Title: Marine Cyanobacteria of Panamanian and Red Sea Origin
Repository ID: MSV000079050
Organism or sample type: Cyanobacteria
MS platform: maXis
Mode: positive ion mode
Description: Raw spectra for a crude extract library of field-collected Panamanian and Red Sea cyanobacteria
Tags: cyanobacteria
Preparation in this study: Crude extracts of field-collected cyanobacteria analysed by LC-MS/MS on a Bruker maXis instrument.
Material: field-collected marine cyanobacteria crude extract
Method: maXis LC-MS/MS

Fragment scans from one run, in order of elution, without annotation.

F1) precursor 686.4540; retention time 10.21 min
* 126.0174:0.05
* 173.0618:0.06
* 184.0779:0.08
* 188.1105:0.07
* 204.0885:0.05
* 270.2923:0.07
* 283.1155:0.05
* 300.2618:0.06
* 399.2166:0.07
* 410.1021:0.07
* 547.5068:0.09
* 549.4836:0.13
* 683.4865:0.08
* 683.9714:0.20
* 684.1352:0.07
* 684.2778:0.05
* 684.4708:0.08
* 686.4483:1.00

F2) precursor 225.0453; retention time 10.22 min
* 110.0947:0.09
* 131.0275:0.08
* 133.1028:0.08
* 153.0076:0.08
* 187.1434:0.08
* 191.0005:0.32
* 200.9748:0.07
* 207.0323:0.51
* 208.0318:0.12
* 209.0118:0.62
* 209.1553:0.06
* 210.0122:0.20
* 211.0070:0.07
* 212.0054:0.08
* 223.0622:0.34
* 223.1352:0.11
* 223.2038:0.46
* 225.0429:1.00

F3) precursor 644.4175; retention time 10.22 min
* 173.0618:0.10
* 207.1351:0.23
* 223.0927:0.13
* 228.1400:0.12
* 234.1497:0.30
* 256.1292:0.11
* 262.1454:0.09
* 302.1415:0.15
* 320.1481:0.22
* 337.1068:0.12
* 362.1602:0.09
* 472.2628:0.11
* 584.3919:0.28
* 585.3872:0.10
* 586.4041:0.10
* 641.4614:0.13
* 642.4257:0.46
* 644.4127:1.00

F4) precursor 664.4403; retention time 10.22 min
* 140.0705:0.04
* 144.0766:0.04
* 323.1534:0.04
* 333.1800:0.03
* 337.1018:0.03
* 377.2263:0.03
* 522.4973:0.03
* 525.2662:0.03
* 608.3517:0.04
* 608.4645:0.04
* 627.4070:0.03
* 643.5931:0.04
* 654.4500:0.03
* 660.4783:0.03
* 661.4699:0.08
* 661.9578:0.12
* 662.4354:0.08
* 664.4351:1.00

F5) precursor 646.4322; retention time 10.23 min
* 207.1331:0.11
* 216.0971:0.06
* 223.1001:0.08
* 228.1407:0.07
* 234.1475:0.12
* 256.1310:0.06
* 262.1438:0.06
* 280.1519:0.09
* 472.2667:0.11
* 535.3008:0.06
* 584.3848:0.10
* 586.4087:0.10
* 642.9240:0.13
* 643.4241:0.17
* 643.9319:0.10
* 644.4125:0.73
* 644.4817:0.06
* 646.4254:1.00

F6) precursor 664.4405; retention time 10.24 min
* 95.0874:0.06
* 115.0852:0.06
* 147.1145:0.07
* 172.1081:0.06
* 210.1177:0.06
* 228.0859:0.06
* 239.1499:0.06
* 399.2787:0.05
* 527.3860:0.07
* 603.4139:0.06
* 653.4416:0.07
* 661.3705:0.06
* 661.4705:0.10
* 661.9479:0.09
* 662.1202:0.05
* 662.4296:0.12
* 662.9009:0.07
* 664.4337:1.00

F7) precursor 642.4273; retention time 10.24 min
* 234.1447:0.03
* 262.1405:0.07
* 274.1443:0.03
* 280.1562:0.06
* 302.1410:0.04
* 320.1498:0.10
* 333.1541:0.04
* 450.2791:0.03
* 474.2704:0.04
* 477.3186:0.03
* 532.2792:0.05
* 534.3049:0.04
* 584.3939:0.08
* 585.3966:0.06
* 586.4072:0.11
* 639.9504:0.05
* 640.4442:0.10
* 642.4222:1.00

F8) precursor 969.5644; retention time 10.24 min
* 527.1843:0.13
* 555.1862:0.32
* 556.1887:0.29
* 583.2239:0.18
* 595.1861:0.37
* 609.1850:0.12
* 613.1912:0.13
* 615.1910:0.12
* 627.2050:0.46
* 628.2111:0.27
* 645.2141:0.26
* 645.2676:0.11
* 659.2296:0.45
* 691.2607:0.27
* 693.2521:0.14
* 693.3011:0.10
* 694.2291:0.13
* 969.5569:1.00

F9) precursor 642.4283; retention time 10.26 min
* 199.1046:0.06
* 234.1518:0.05
* 256.1411:0.06
* 262.1407:0.06
* 280.1546:0.08
* 391.2987:0.05
* 472.2672:0.07
* 477.3219:0.06
* 529.3190:0.05
* 532.2903:0.06
* 584.3893:0.09
* 585.3873:0.06
* 611.4498:0.05
* 632.4321:0.05
* 639.4359:0.09
* 639.9467:0.12
* 640.4495:0.10
* 642.4227:1.00

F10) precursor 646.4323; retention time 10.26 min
* 205.0889:0.15
* 223.0981:0.17
* 224.0948:0.12
* 234.1484:0.19
* 280.1538:0.15
* 414.2497:0.13
* 472.2619:0.22
* 474.2839:0.18
* 532.2982:0.12
* 584.3925:0.27
* 586.4039:0.11
* 587.4062:0.11
* 620.9096:0.13
* 642.9229:0.41
* 643.4266:0.40
* 643.9190:0.16
* 644.4125:0.72
* 646.4268:1.00

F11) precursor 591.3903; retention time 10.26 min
* 93.0716:0.09
* 311.2937:0.13
* 349.1185:0.04
* 357.0692:0.04
* 358.2631:0.06
* 367.1328:0.04
* 449.4080:0.04
* 479.2617:0.10
* 480.2652:0.06
* 591.3829:1.00

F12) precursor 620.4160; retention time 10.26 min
* 124.0818:0.35
* 144.0766:0.60
* 157.0911:0.36
* 210.1119:0.39
* 234.1448:0.49
* 274.1445:0.43
* 278.1400:0.37
* 365.1888:0.34
* 394.2145:0.30
* 452.3042:0.35
* 495.3282:0.35
* 609.4231:0.30
* 609.9249:0.36
* 617.4075:0.40
* 617.4473:0.41
* 617.9281:1.00
* 618.3374:0.43
* 618.4324:0.83

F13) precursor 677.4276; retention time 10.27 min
* 137.1274:0.08
* 190.0915:0.07
* 279.0903:0.07
* 280.2569:0.09
* 337.1029:0.14
* 365.1432:0.08
* 477.3221:0.09
* 505.2820:0.11
* 535.5008:0.13
* 565.3086:0.09
* 566.3057:0.08
* 617.4014:0.18
* 642.4093:0.08
* 643.4103:0.07
* 674.9586:0.06
* 675.3601:0.08
* 675.4620:0.13
* 677.4235:1.00

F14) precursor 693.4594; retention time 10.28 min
* 169.0897:0.05
* 171.1011:0.04
* 184.0744:0.08
* 211.0935:0.09
* 227.1263:0.03
* 437.2164:0.04
* 438.2226:0.05
* 484.3783:0.04
* 485.3710:0.04
* 505.3489:0.16
* 506.3489:0.06
* 549.4829:0.06
* 552.4951:0.03
* 690.3492:0.08
* 690.4554:0.06
* 691.3606:0.05
* 691.4418:0.09
* 693.4521:1.00

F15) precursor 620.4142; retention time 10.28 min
* 177.1136:0.04
* 210.1090:0.04
* 219.1318:0.04
* 280.1527:0.03
* 311.2714:0.04
* 320.1422:0.04
* 335.1963:0.05
* 377.2122:0.06
* 410.2752:0.05
* 445.2641:0.04
* 563.4129:0.04
* 609.4208:0.05
* 609.9185:0.07
* 614.6072:0.04
* 617.4441:0.05
* 617.9244:0.10
* 618.4278:0.17
* 620.4088:1.00

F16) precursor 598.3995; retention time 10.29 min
* 123.1124:0.05
* 157.1029:0.09
* 177.1143:0.09
* 221.1326:0.04
* 247.1725:0.06
* 254.1404:0.05
* 295.2787:0.06
* 337.1010:0.05
* 444.2985:0.05
* 529.3542:0.04
* 580.5513:0.07
* 587.4275:0.06
* 587.9078:0.04
* 588.4026:0.05
* 595.5901:0.04
* 595.9132:0.17
* 596.4175:0.17
* 598.3961:1.00

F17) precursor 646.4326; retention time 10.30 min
* 205.0847:0.12
* 216.1388:0.09
* 223.0960:0.16
* 234.1468:0.08
* 235.1483:0.06
* 262.1446:0.09
* 280.1546:0.09
* 281.1569:0.07
* 396.2703:0.11
* 414.2601:0.05
* 472.2639:0.05
* 474.2831:0.19
* 526.3903:0.07
* 534.2988:0.08
* 586.4083:0.13
* 587.4061:0.08
* 644.4146:0.26
* 646.4287:1.00

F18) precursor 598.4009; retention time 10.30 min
* 193.1032:0.04
* 199.1150:0.04
* 227.1349:0.04
* 279.0966:0.05
* 311.2646:0.04
* 338.1950:0.04
* 345.2773:0.06
* 424.3156:0.04
* 543.4689:0.04
* 579.5467:0.09
* 583.4424:0.04
* 587.3984:0.07
* 587.9274:0.04
* 593.9432:0.05
* 595.4410:0.04
* 595.9266:0.06
* 596.4237:0.09
* 598.3976:1.00

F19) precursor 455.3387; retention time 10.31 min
* 50.9409:0.06
* 121.0951:0.06
* 125.0609:0.10
* 135.0454:0.08
* 153.0533:1.00
* 154.0592:0.23
* 155.0737:0.05
* 171.0650:0.49
* 172.0676:0.07
* 271.1432:0.05
* 283.1892:0.29
* 284.1905:0.09
* 293.1809:0.05
* 413.2724:0.05
* 435.2163:0.06

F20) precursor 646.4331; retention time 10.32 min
* 205.0886:0.04
* 207.1398:0.05
* 216.1396:0.08
* 218.1527:0.05
* 242.1181:0.04
* 262.1446:0.09
* 280.1530:0.10
* 298.1671:0.06
* 414.2586:0.05
* 472.2646:0.05
* 474.2821:0.15
* 526.3834:0.07
* 534.3075:0.04
* 586.4075:0.09
* 587.4093:0.06
* 643.4519:0.04
* 644.4151:0.15
* 646.4268:1.00

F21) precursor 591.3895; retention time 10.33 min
* 166.0854:0.05
* 210.1103:0.06
* 278.0874:0.05
* 309.1387:0.05
* 311.2632:0.06
* 335.2538:0.08
* 367.1322:0.07
* 395.2415:0.05
* 395.2849:0.05
* 439.1910:0.04
* 461.2567:0.10
* 479.2577:0.25
* 480.2689:0.04
* 555.4672:0.04
* 561.3215:0.04
* 589.4363:0.06
* 589.4886:0.06
* 591.3850:1.00

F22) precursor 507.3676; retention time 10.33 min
* 251.1377:0.09
* 313.2749:0.04
* 352.9905:0.06
* 361.1916:0.05
* 431.4767:0.04
* 473.3670:0.07
* 504.3219:0.04
* 505.2734:0.05
* 505.3307:0.06
* 505.3745:0.05
* 505.4128:0.07
* 507.3653:1.00

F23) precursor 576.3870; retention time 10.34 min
* 122.0940:0.06
* 216.1834:0.06
* 317.2044:0.05
* 341.3394:0.04
* 439.2380:0.05
* 439.2718:0.05
* 465.2470:0.09
* 477.3181:0.05
* 478.3405:0.04
* 565.3912:0.05
* 565.8949:0.09
* 569.2399:0.05
* 573.3531:0.05
* 573.4468:0.21
* 573.9114:0.14
* 574.4155:0.12
* 574.4426:0.06
* 576.3831:1.00

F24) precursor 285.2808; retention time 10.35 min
* 78.9744:0.08
* 103.0766:0.07
* 115.0736:0.08
* 135.1174:0.06
* 145.1211:0.07
* 149.1270:0.08
* 163.1501:0.12
* 215.2056:0.07
* 229.2184:0.10
* 241.1837:0.07
* 245.1890:0.15
* 265.2235:0.08
* 265.2502:0.11
* 267.2703:0.06
* 283.2053:0.06
* 285.2784:1.00

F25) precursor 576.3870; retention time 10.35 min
* 122.1024:0.07
* 125.0888:0.04
* 181.2060:0.07
* 188.1067:0.05
* 283.2049:0.10
* 380.2860:0.06
* 391.2936:0.06
* 477.3088:0.09
* 565.8886:0.08
* 566.3979:0.05
* 573.4342:0.08
* 573.8990:0.14
* 574.4084:0.08
* 574.4363:0.07
* 576.3818:1.00

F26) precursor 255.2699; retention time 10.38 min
* 97.1019:0.04
* 111.1158:0.17
* 112.1200:0.05
* 137.1319:0.06
* 171.1740:0.05
* 197.1845:0.05
* 253.1681:0.09
* 255.2677:1.00

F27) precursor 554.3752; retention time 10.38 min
* 102.0686:0.05
* 190.1200:0.08
* 209.1147:0.08
* 234.1137:0.05
* 236.1288:0.13
* 254.1391:0.12
* 366.2605:0.08
* 367.2594:0.05
* 391.2801:0.18
* 417.7415:0.06
* 419.2183:0.05
* 538.4018:0.05
* 540.4687:0.05
* 543.3795:0.07
* 551.3849:0.14
* 551.8937:0.07
* 552.3937:0.13
* 554.3673:1.00

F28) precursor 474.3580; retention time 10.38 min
* 97.0317:0.04
* 97.0661:0.06
* 125.0614:0.11
* 127.0792:0.03
* 135.0449:0.08
* 153.0541:0.24
* 155.0744:0.03
* 171.0660:0.17
* 172.0737:0.05
* 196.0550:0.06
* 283.1903:0.05
* 305.1737:0.06
* 362.2230:0.05
* 365.1917:0.08
* 418.3039:0.03
* 445.3630:0.03
* 472.3432:0.09
* 474.3546:1.00

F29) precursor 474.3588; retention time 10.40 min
* 153.0565:0.04
* 171.0649:0.09
* 171.1026:0.02
* 173.0723:0.03
* 193.0533:0.02
* 196.0583:0.04
* 250.1042:0.04
* 283.1885:0.02
* 285.2163:0.02
* 305.1717:0.02
* 362.2323:0.04
* 365.1975:0.03
* 417.2945:0.02
* 455.3465:0.02
* 471.3351:0.03
* 472.2250:0.02
* 472.3390:0.03
* 474.3547:1.00

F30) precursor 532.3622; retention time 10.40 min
* 133.0880:0.08
* 157.1037:0.08
* 166.0827:0.08
* 168.0776:0.09
* 210.1212:0.08
* 227.1314:0.10
* 243.1495:0.08
* 245.1403:0.08
* 277.2512:0.13
* 291.1673:0.15
* 292.1698:0.09
* 309.1874:0.10
* 341.3153:0.09
* 351.2101:0.09
* 511.3968:0.10
* 529.3880:0.08
* 530.3822:0.08
* 532.3568:1.00
